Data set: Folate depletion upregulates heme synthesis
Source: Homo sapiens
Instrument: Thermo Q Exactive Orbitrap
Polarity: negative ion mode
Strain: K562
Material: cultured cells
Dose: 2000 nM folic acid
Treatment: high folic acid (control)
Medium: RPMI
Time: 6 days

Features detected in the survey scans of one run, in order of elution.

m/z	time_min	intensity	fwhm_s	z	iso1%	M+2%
505.948	10.95	4.3e5	13	-	-	-
117.019	10.95	3.6e5	35	-	-	-
505.957	10.95	3.2e5	10	-	-	-
460.054	10.95	3.1e5	9	1	23	-
426.982	10.95	3.0e5	10	1	23	-
558.912	10.95	2.0e5	13	1	16	-
528.459	10.95	1.9e5	10	-	-	-
497.054	10.95	1.7e5	10	-	-	-
348.026	10.95	1.7e5	17	-	-	-
532.447	10.95	1.5e5	7	-	-	-
203.067	10.95	1.5e5	13	-	-	-
248.041	10.95	1.5e5	14	1	28	-
537.054	10.95	1.3e5	7	-	-	-
204.051	10.95	1.2e5	13	-	-	-
239.020	10.95	1.1e5	15	-	-	-
154.999	10.95	1.0e5	32	-	-	-
377.013	10.95	1.0e5	6	-	-	-
270.033	10.95	9.1e4	12	-	-	-
547.965	10.95	9.0e4	11	-	-	-
483.022	10.95	8.8e4	6	-	-	-
349.022	10.97	5.6e5	17	1	10	-
534.054	10.97	9.8e4	10	-	-	-
792.049	10.98	2.3e5	13	-	-	-
118.014	10.98	1.3e5	13	-	-	-
691.000	10.98	1.2e5	6	-	-	-
547.002	10.98	9.6e4	9	2	95	-
470.058	10.98	8.5e4	9	-	-	-
135.038	11.02	1.3e5	15	-	-	-
323.028	11.02	1.0e5	7	-	-	-
308.978	11.05	3.0e5	14	-	-	-
415.036	11.05	2.6e5	15	1	10	-
422.992	11.05	2.6e5	13	-	-	-
88.988	11.05	2.4e5	13	-	-	-
219.014	11.05	1.9e5	26	-	-	-
282.522	11.05	1.9e5	14	2	49	-
546.502	11.05	1.8e5	10	1	51	-
438.982	11.05	1.7e5	15	-	-	-
422.999	11.05	1.7e5	13	-	-	-
735.987	11.05	1.6e5	15	1	57	-
527.065	11.05	1.4e5	10	-	-	-
493.071	11.05	1.3e5	10	-	-	-
186.514	11.05	1.2e5	11	-	-	-
152.986	11.05	1.0e5	13	-	-	-
453.020	11.05	9.8e4	11	-	-	-
205.983	11.05	8.7e4	11	-	-	-
211.001	11.05	8.6e4	15	-	-	-
456.992	11.07	8.0e5	15	1	17	-
247.009	11.07	3.8e5	13	-	-	-
587.030	11.07	1.6e5	13	-	-	-
305.062	11.09	3.3e5	21	-	-	-
271.999	11.09	2.7e5	11	-	-	-
279.052	11.09	1.9e5	25	-	-	-
135.023	11.09	1.8e5	19	-	-	-
310.988	11.09	1.6e5	22	-	-	-
134.987	11.09	1.5e5	17	-	-	-
307.048	11.09	1.4e5	25	-	-	-
135.071	11.09	1.3e5	15	-	-	-
344.026	11.09	1.3e5	16	-	-	-
244.961	11.09	1.3e5	14	-	-	-
437.018	11.09	1.2e5	14	1	23	-
135.040	11.09	8.7e4	13	-	-	-
105.757	11.09	8.5e4	15	-	-	-
228.996	11.11	2.7e5	18	-	-	-
135.024	11.13	4.2e5	17	-	-	-
379.032	11.13	2.1e5	15	-	-	-
231.977	11.13	1.1e5	12	-	-	-
350.041	11.16	3.9e5	27	-	-	-
289.115	11.16	3.6e5	11	1	10	-
203.020	11.16	3.4e5	15	-	-	-
198.002	11.16	3.3e5	11	-	-	-
189.052	11.16	2.5e5	15	-	-	-
144.030	11.16	2.4e5	11	-	-	-
188.020	11.16	2.2e5	13	-	-	-
74.025	11.16	2.2e5	28	-	-	-
348.038	11.16	2.2e5	9	-	-	-
309.506	11.16	1.9e5	12	-	-	-
361.021	11.16	1.6e5	9	-	-	-
375.029	11.16	1.6e5	5	-	-	-
361.033	11.16	1.5e5	6	-	-	-
320.045	11.16	1.4e5	17	-	-	-
273.997	11.16	1.4e5	13	-	-	-
307.031	11.16	1.4e5	28	-	-	-
100.040	11.16	1.3e5	13	-	-	-
362.051	11.16	1.2e5	10	-	-	-
243.026	11.16	1.2e5	12	-	-	-
171.041	11.16	9.5e4	15	-	-	-
261.072	11.16	9.4e4	12	-	-	-
121.041	11.16	8.8e4	54	-	-	-
406.024	11.16	8.5e4	11	-	-	-
362.017	11.18	5.2e5	11	1	12	-
620.022	11.18	9.2e4	12	-	-	-
742.071	11.20	4.7e5	15	1	23	-
536.068	11.20	2.4e5	11	-	-	-
233.030	11.20	1.4e5	16	-	-	-
479.109	11.20	1.3e5	26	1	24	-
276.053	11.20	1.1e5	7	-	-	-
318.027	11.20	9.7e4	10	-	-	-
317.063	11.22	1.2e5	24	-	-	-
173.009	11.23	4.7e5	17	1	9	-
113.996	11.23	2.8e5	11	-	-	-
103.051	11.23	2.6e5	13	-	-	-
500.068	11.23	1.6e5	13	-	-	-
522.054	11.23	1.2e5	16	-	-	-
437.037	11.25	1.3e5	13	1	18	21
436.051	11.25	1.2e5	10	-	-	-
401.060	11.25	8.6e4	11	-	-	-
306.046	11.27	6.4e5	15	-	-	-
175.036	11.27	5.7e5	13	-	-	-
467.044	11.27	3.2e5	12	1	18	6
349.054	11.27	2.0e5	23	-	-	-
245.030	11.27	1.7e5	13	-	-	-
251.040	11.27	1.6e5	14	-	-	-
552.064	11.27	1.4e5	31	-	-	-
289.020	11.27	1.4e5	18	-	-	-
130.033	11.27	1.0e5	13	-	-	-
519.051	11.29	1.2e5	9	-	-	-
221.030	11.31	4.7e5	14	-	-	-
489.076	11.31	3.0e5	10	1	20	-
455.094	11.31	2.3e5	12	1	19	-
151.038	11.31	1.3e5	11	-	-	-
199.001	11.31	1.3e5	13	-	-	-
563.114	11.31	1.2e5	9	1	21	-
399.997	11.31	1.2e5	10	-	-	-
489.026	11.31	1.0e5	12	1	19	-
141.019	11.31	8.8e4	17	-	-	-
400.993	11.33	4.5e5	12	1	13	-
445.015	11.33	1.8e5	9	1	11	-
247.046	11.33	1.6e5	12	-	-	-
281.051	11.33	1.2e5	14	-	-	-
416.953	11.33	1.0e5	10	-	-	-
373.100	11.34	4.6e5	13	1	18	-
249.025	11.34	3.6e5	12	1	8	-
370.979	11.34	3.4e5	9	1	6	-
341.015	11.34	2.8e5	12	-	-	-
404.047	11.34	2.7e5	15	1	17	-
327.036	11.34	2.6e5	15	1	11	-
297.025	11.34	1.9e5	11	1	18	-
177.040	11.34	1.9e5	17	-	-	-
329.015	11.34	1.8e5	11	-	-	-
434.094	11.34	1.3e5	14	1	18	-
206.967	11.34	1.1e5	17	-	-	-
196.025	11.34	1.0e5	17	-	-	-
513.052	11.34	1.0e5	15	1	19	-
182.009	11.34	9.8e4	15	-	-	-
535.084	11.34	9.5e4	13	-	-	-
402.011	11.38	4.5e5	14	1	11	-
275.088	11.38	1.6e5	11	-	-	-
239.003	11.38	1.1e5	41	-	-	-
744.086	11.41	3.2e5	17	1	28	-
304.992	11.41	8.7e4	10	-	-	-
371.538	11.43	3.6e5	15	2	28	-
269.041	11.45	1.6e5	17	1	11	-
304.012	11.45	1.4e5	11	1	19	-
118.993	11.45	9.6e4	9	-	-	-
334.010	11.49	9.2e5	11	-	-	-
263.021	11.49	6.8e5	12	1	7	-
72.993	11.49	5.3e5	15	-	-	-
358.938	11.49	4.8e5	7	1	13	5
245.994	11.49	3.8e5	8	-	-	-
280.960	11.49	3.3e5	9	-	-	-
262.025	11.49	1.7e5	12	1	10	29
368.977	11.49	1.3e5	11	1	19	-
360.057	11.49	1.3e5	26	1	13	-
288.036	11.49	1.3e5	26	-	-	-
118.994	11.52	1.3e5	13	-	-	-
260.986	11.52	1.2e5	10	-	-	-
140.980	11.52	1.1e5	13	-	-	-
213.999	11.56	6.1e5	15	1	8	-
149.009	11.56	1.5e5	22	-	-	-
643.118	11.56	1.3e5	13	1	30	18
332.026	11.60	1.9e5	17	-	-	-
305.062	11.60	1.5e5	7	-	-	-
178.982	11.60	1.4e5	20	-	-	-
282.026	11.60	1.1e5	38	-	-	-
359.073	11.60	1.0e5	12	1	15	-
300.949	11.60	1.0e5	15	-	-	-
277.020	11.62	3.1e5	16	-	-	-
360.048	11.62	1.3e5	10	-	-	-
290.052	11.62	1.1e5	31	-	-	-
371.026	11.63	3.1e5	13	1	18	-
236.041	11.63	2.6e5	12	-	-	-
164.056	11.63	2.1e5	26	-	-	-
465.982	11.63	1.8e5	16	1	12	-
239.020	11.63	1.6e5	27	-	-	-
464.049	11.63	1.4e5	15	1	19	-
357.047	11.65	2.1e5	13	1	15	-
168.981	11.67	4.3e5	11	-	-	-
179.020	11.67	2.8e5	11	-	-	-
195.030	11.67	2.1e5	22	-	-	-
183.005	11.67	1.8e5	13	-	-	-
401.036	11.67	1.6e5	13	1	18	-
303.036	11.67	1.6e5	22	-	-	-
243.014	11.67	1.4e5	15	-	-	-
552.064	11.67	1.2e5	14	-	-	-
317.015	11.67	9.6e4	15	-	-	-
297.036	11.69	3.3e5	13	1	11	-
374.997	11.69	2.3e5	9	1	9	-
331.031	11.69	9.1e4	13	-	-	-
308.062	11.69	8.7e4	21	-	-	-
186.004	11.71	7.3e5	11	-	-	-
114.020	11.71	4.0e5	9	-	-	-
379.063	11.71	3.0e5	11	1	14	7
145.014	11.71	3.0e5	26	-	-	-
205.035	11.71	2.7e5	13	-	-	-
142.014	11.71	2.2e5	41	-	-	-
450.089	11.71	1.6e5	13	1	10	-
275.041	11.71	1.3e5	14	-	-	-
126.020	11.71	1.1e5	103	-	-	-
353.987	11.71	1.1e5	10	-	-	-
145.062	11.71	9.5e4	15	-	-	-
344.026	11.71	9.4e4	14	-	-	-
137.024	11.71	8.8e4	26	-	-	-
236.023	11.73	3.0e5	10	1	12	-
274.057	11.73	1.4e5	14	1	4	-
383.009	11.73	9.1e4	8	-	-	-
251.041	11.73	8.5e4	13	-	-	-
655.110	11.73	8.5e4	11	1	31	-
189.004	11.74	5.2e5	13	1	8	-
504.039	11.74	3.1e5	14	-	-	-
333.057	11.74	2.4e5	13	1	13	25
124.004	11.74	2.0e5	26	-	-	-
170.009	11.74	1.8e5	85	-	-	-
244.952	11.74	1.6e5	10	-	-	-
347.026	11.74	1.5e5	14	1	15	-
167.994	11.74	1.4e5	20	-	-	-
358.039	11.74	1.0e5	11	-	-	-
480.080	11.74	1.0e5	16	1	20	-
275.052	11.74	9.5e4	15	-	-	-
633.129	11.76	6.1e5	12	1	29	11
78.959	11.78	6.1e5	20	-	-	-
165.040	11.78	5.8e5	17	-	-	-
219.014	11.78	3.9e5	13	-	-	-
306.067	11.78	3.6e5	12	2	25	-
264.072	11.78	2.6e5	19	1	11	-
99.009	11.78	2.6e5	17	-	-	-
209.030	11.78	2.6e5	15	-	-	-
313.004	11.78	1.7e5	11	-	-	-
86.025	11.78	1.2e5	17	-	-	-
452.082	11.78	1.2e5	12	-	-	-
88.004	11.78	9.4e4	20	-	-	-
304.061	11.78	8.7e4	13	-	-	-
275.088	11.78	8.5e4	11	-	-	-
158.009	11.82	8.7e5	15	1	6	-
588.075	11.82	3.3e5	14	1	21	7
188.020	11.82	1.5e5	20	-	-	-
507.054	11.83	1.0e5	10	1	19	-
293.956	11.83	1.0e5	8	-	-	-
673.123	11.83	9.7e4	13	1	26	-
72.993	11.85	4.4e5	13	-	-	-
500.068	11.85	3.4e5	17	1	19	-
209.976	11.85	3.3e5	15	-	-	-
162.004	11.85	2.8e5	13	-	-	-
200.965	11.85	1.4e5	13	-	-	-
311.052	11.85	1.2e5	16	-	-	-
329.062	11.85	1.1e5	13	-	-	-
566.027	11.85	8.9e4	9	-	-	-
371.933	11.87	1.3e5	8	-	-	-
558.038	11.87	1.3e5	11	2	38	-
289.949	11.87	1.2e5	14	1	22	-
273.001	11.87	8.9e4	12	-	-	-
298.917	11.89	8.8e5	8	-	-	-
148.955	11.89	7.5e5	9	-	-	-
233.011	11.89	4.2e5	7	-	-	-
434.038	11.89	3.5e5	11	1	15	-
144.945	11.89	3.1e5	11	-	-	-
110.970	11.89	2.4e5	13	-	-	-
245.030	11.89	2.3e5	20	-	-	-
269.942	11.89	1.6e5	13	-	-	-
334.022	11.89	1.4e5	8	1	22	-
132.995	11.89	1.3e5	13	-	-	-
138.987	11.89	1.2e5	15	-	-	-
376.894	11.89	1.1e5	7	-	-	-
366.927	11.89	1.1e5	13	-	-	-
290.946	11.89	1.1e5	10	-	-	-
221.938	11.89	1.0e5	9	-	-	-
242.031	11.89	9.6e4	14	-	-	-
328.927	11.89	9.2e4	11	-	-	-
433.042	11.89	9.0e4	9	-	-	-
125.036	11.89	9.0e4	15	-	-	-
270.939	11.91	6.6e5	13	-	-	-
261.072	11.91	4.1e5	12	1	12	-
496.988	11.91	4.0e5	15	1	14	5
594.926	11.91	3.2e5	10	1	24	22
610.906	11.91	2.0e5	10	1	15	-
319.031	11.91	1.3e5	17	-	-	-
681.111	11.91	1.2e5	17	1	34	9
309.046	11.92	6.3e5	15	1	12	-
213.015	11.92	3.8e5	13	-	-	-
287.953	11.92	2.8e5	14	-	-	-
368.026	11.92	2.5e5	12	1	12	-
111.020	11.92	2.3e5	17	-	-	-
252.960	11.92	1.6e5	15	-	-	-
229.046	11.92	1.3e5	10	-	-	-
88.985	11.92	1.2e5	11	-	-	-
348.916	11.92	1.2e5	12	-	-	-
88.991	11.92	1.1e5	9	-	-	-
372.999	11.92	1.0e5	7	-	-	-
272.928	11.92	1.0e5	9	-	-	-
323.029	11.94	3.7e5	15	1	10	-
247.057	11.94	2.2e5	12	-	-	-
501.934	11.94	2.2e5	9	1	10	-
454.074	11.94	1.6e5	13	1	17	-
542.927	11.94	1.1e5	9	1	33	-
235.009	11.94	1.0e5	14	-	-	-
90.971	11.96	6.2e5	63	-	-	-
493.945	11.96	4.9e5	10	2	42	-
520.907	11.96	4.6e5	14	1	13	-
392.903	11.96	2.7e5	13	1	17	-
88.990	11.96	2.3e5	9	-	-	-
472.977	11.96	1.7e5	14	-	-	-
158.925	11.96	1.5e5	15	-	-	-
359.989	11.96	1.3e5	12	-	-	-
966.935	11.96	1.2e5	11	-	-	-
160.025	11.96	1.1e5	28	-	-	-
512.924	11.96	9.7e4	8	-	-	-
376.052	11.96	8.5e4	20	-	-	-
204.015	12.00	7.3e5	13	1	7	-
361.041	12.00	5.4e5	14	1	15	-
442.017	12.00	4.8e5	15	1	12	-
416.014	12.00	3.2e5	10	1	16	-
316.031	12.00	1.6e5	15	1	15	-
482.932	12.00	1.3e5	14	-	-	-
284.041	12.00	1.1e5	14	-	-	-
370.042	12.00	1.1e5	33	1	17	-
282.953	12.02	2.5e5	13	-	-	-
372.985	12.02	2.3e5	11	-	-	-
307.031	12.02	2.2e5	25	-	-	-
264.942	12.02	1.6e5	9	-	-	-
371.062	12.02	1.6e5	14	-	-	-
407.014	12.02	1.3e5	8	-	-	-
138.971	12.03	6.6e5	9	-	-	-
326.052	12.03	1.5e5	15	-	-	-
347.026	12.03	1.4e5	12	-	-	-
404.999	12.03	1.1e5	15	-	-	-
844.941	12.03	1.0e5	17	-	-	-
304.982	12.05	2.1e5	11	-	-	-
290.967	12.07	7.9e5	13	1	4	-
259.022	12.07	5.2e5	14	-	-	-
196.923	12.07	4.9e5	11	-	-	-
98.956	12.07	4.3e5	9	-	-	-
215.020	12.07	2.0e5	35	-	-	-
364.982	12.07	1.3e5	15	-	-	-
339.010	12.07	1.2e5	13	-	-	-
241.012	12.07	1.1e5	15	-	-	-
339.006	12.07	1.0e5	13	-	-	-
196.931	12.07	1.0e5	9	-	-	-
211.001	12.07	1.0e5	17	-	-	-
388.935	12.07	1.0e5	11	-	-	-
195.927	12.07	8.7e4	9	-	-	-
436.956	12.09	7.1e5	10	1	6	2
231.014	12.09	1.0e5	13	-	-	-
168.991	12.11	8.1e5	15	-	-	-
678.988	12.11	3.1e5	11	1	17	8
246.025	12.11	2.7e5	12	1	11	-
118.942	12.11	2.3e5	13	-	-	-
458.937	12.11	1.9e5	11	-	-	-
338.005	12.11	1.3e5	31	-	-	-
343.993	12.11	1.2e5	10	-	-	-
216.909	12.11	1.1e5	11	-	-	-
146.046	12.11	1.0e5	15	-	-	-
288.987	12.13	2.3e5	9	-	-	-
85.029	12.14	1.9e5	15	-	-	-
362.919	12.14	1.5e5	14	-	-	-
700.970	12.14	1.4e5	15	-	-	-
536.069	12.14	8.7e4	10	-	-	-
398.956	12.14	8.5e4	20	-	-	-
360.971	12.18	5.3e5	28	1	8	-
191.010	12.18	2.2e5	13	-	-	-
335.043	12.18	1.8e5	10	-	-	-
191.028	12.18	1.7e5	17	-	-	-
147.030	12.18	1.4e5	22	-	-	-
198.004	12.18	1.3e5	22	-	-	-
376.935	12.18	8.6e4	15	-	-	-
87.009	12.21	2.4e5	22	-	-	-
212.989	12.21	1.5e5	17	-	-	-
217.016	12.21	1.1e5	17	-	-	-
251.469	12.25	7.5e5	15	2	22	-
191.029	12.25	1.8e5	17	-	-	-
205.035	12.25	8.9e4	17	-	-	-
503.945	12.27	3.8e5	14	1	36	16
294.993	12.29	8.6e5	20	1	5	3
342.047	12.29	5.9e5	13	-	-	-
402.011	12.29	4.2e5	13	1	16	-
293.997	12.29	2.3e5	19	-	-	-
503.960	12.29	1.9e5	16	-	-	-
537.934	12.29	1.7e5	13	1	11	-
462.067	12.29	1.5e5	11	-	-	-
154.015	12.29	1.4e5	26	-	-	-
252.468	12.29	1.1e5	15	-	-	-
321.046	12.29	9.1e4	11	-	-	-
604.070	12.32	3.8e5	13	1	19	13
272.041	12.32	2.5e5	14	1	13	-
259.009	12.32	2.4e5	12	1	13	-
247.046	12.32	1.1e5	13	-	-	-
372.971	12.34	1.9e5	16	1	14	-
230.529	12.34	1.2e5	13	-	-	-
354.061	12.36	6.1e5	12	1	13	4
287.041	12.36	8.6e4	37	-	-	-
453.089	12.38	1.1e5	12	-	-	-
127.004	12.40	3.5e5	20	-	-	-
